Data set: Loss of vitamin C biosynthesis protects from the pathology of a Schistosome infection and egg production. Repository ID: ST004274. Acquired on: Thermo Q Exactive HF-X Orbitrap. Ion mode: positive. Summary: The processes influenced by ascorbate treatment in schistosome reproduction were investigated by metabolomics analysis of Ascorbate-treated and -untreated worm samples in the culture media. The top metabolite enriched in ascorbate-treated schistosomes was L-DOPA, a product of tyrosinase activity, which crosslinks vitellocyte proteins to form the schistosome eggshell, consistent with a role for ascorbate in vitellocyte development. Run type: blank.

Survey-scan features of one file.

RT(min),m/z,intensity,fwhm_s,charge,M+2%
12.43,226.143,7.4e4,8,-,-
12.43,155.154,7.3e4,67,-,-
12.43,159.076,6.3e4,20,-,-
12.43,224.062,5.2e4,32,-,-
12.43,454.813,4.7e4,14,-,-
12.43,142.086,4.7e4,40,-,-
12.43,77.867,4.4e4,21,-,-
12.45,214.099,8.2e4,7,-,-
12.45,137.065,6.4e4,31,-,-
12.45,175.090,5.5e4,7,-,-
12.45,338.883,4.9e4,20,-,-
12.45,77.810,3.7e4,28,-,-
12.47,204.994,7.1e4,44,-,-
12.47,107.060,6.0e4,35,-,-
12.49,175.113,5.0e5,8,-,-
12.49,187.126,1.6e5,152,-,-
12.49,175.102,9.7e4,12,-,-
12.49,239.148,9.0e4,13,-,-
12.49,193.133,8.3e4,97,-,-
12.49,344.227,8.1e4,15,-,-
12.49,185.092,7.6e4,20,-,-
12.49,250.038,5.3e4,37,-,-
12.49,438.840,5.0e4,18,-,-
12.49,94.045,4.3e4,6,-,-
12.51,175.113,4.8e5,12,-,-
12.51,162.034,2.2e5,40,-,-
12.51,146.081,1.1e5,12,-,-
12.51,178.122,9.7e4,18,-,-
12.51,109.101,6.9e4,8,-,-
12.51,174.510,6.1e4,24,-,-
12.51,105.074,6.0e4,60,-,-
12.51,187.108,5.9e4,8,-,-
12.51,126.066,4.7e4,12,-,-
12.51,453.879,4.0e4,8,-,-
12.51,496.302,3.9e4,6,-,-
12.52,75.100,9.6e4,20,-,-
12.52,194.081,8.0e4,9,-,-
12.52,235.080,7.0e4,15,-,-
12.52,433.330,5.4e4,43,-,-
12.54,130.097,7.9e5,14,1,-
12.54,197.100,5.2e5,17,-,-
12.54,463.146,3.9e5,154,-,-
12.54,219.082,1.9e5,14,-,-
12.54,213.074,1.5e5,14,-,-
12.54,228.232,9.4e4,17,-,-
12.54,448.115,8.3e4,6,-,-
12.54,311.944,7.7e4,13,-,-
12.54,222.054,6.3e4,17,-,-
12.54,391.051,6.2e4,12,-,-
12.54,178.035,5.2e4,33,-,-
12.56,430.087,1.8e5,20,-,-
12.56,235.056,1.3e5,13,-,-
12.56,373.097,1.2e5,18,-,-
12.56,140.002,1.1e5,21,-,-
12.56,331.044,9.3e4,23,-,-
12.56,391.283,8.1e4,32,-,-
12.56,386.151,7.3e4,10,-,-
12.56,118.064,6.3e4,8,-,-
12.56,244.190,5.5e4,43,-,-
12.56,206.066,4.8e4,22,-,-
12.56,304.898,4.8e4,27,-,-
12.56,370.120,4.0e4,8,-,-
12.58,175.161,4.5e5,14,-,-
12.58,148.096,1.0e5,7,-,-
12.58,355.085,8.5e4,22,-,-
12.58,212.153,8.2e4,27,-,-
12.58,121.064,8.2e4,31,-,-
12.58,297.082,7.3e4,72,-,-
12.58,393.947,5.7e4,17,-,-
12.58,509.021,5.7e4,16,-,-
12.58,77.810,3.6e4,27,-,-
12.60,176.116,5.7e5,21,-,-
12.60,146.980,1.9e5,9,-,-
12.60,117.102,1.2e5,16,-,-
12.60,175.731,8.1e4,22,-,-
12.60,166.051,8.0e4,42,-,-
12.60,153.065,5.3e4,40,-,-
12.60,117.074,5.1e4,29,-,-
12.60,314.146,4.9e4,9,-,-
12.62,158.092,7.1e5,22,-,-
12.62,386.205,5.5e5,21,1,-
12.62,70.065,3.0e5,15,-,-
12.62,169.133,2.1e5,218,-,-
12.62,355.069,2.0e5,80,-,-
12.62,225.411,1.9e5,20,-,-
12.62,136.021,1.9e5,65,-,-
12.62,160.901,1.6e5,14,-,-
12.62,177.123,1.5e5,24,-,-
12.62,97.076,1.4e5,10,-,-
12.62,590.425,1.2e5,9,-,-
12.62,112.050,1.1e5,48,-,-
12.62,202.107,9.9e4,45,-,-
12.62,400.243,7.6e4,28,-,-
12.62,300.470,7.5e4,37,-,-
12.62,74.061,5.9e4,46,-,-
12.62,139.123,5.8e4,16,-,-
12.62,634.450,5.5e4,12,-,-
12.62,77.844,5.0e4,6,-,-
12.62,254.161,4.9e4,16,-,-
12.62,270.147,4.9e4,7,-,-
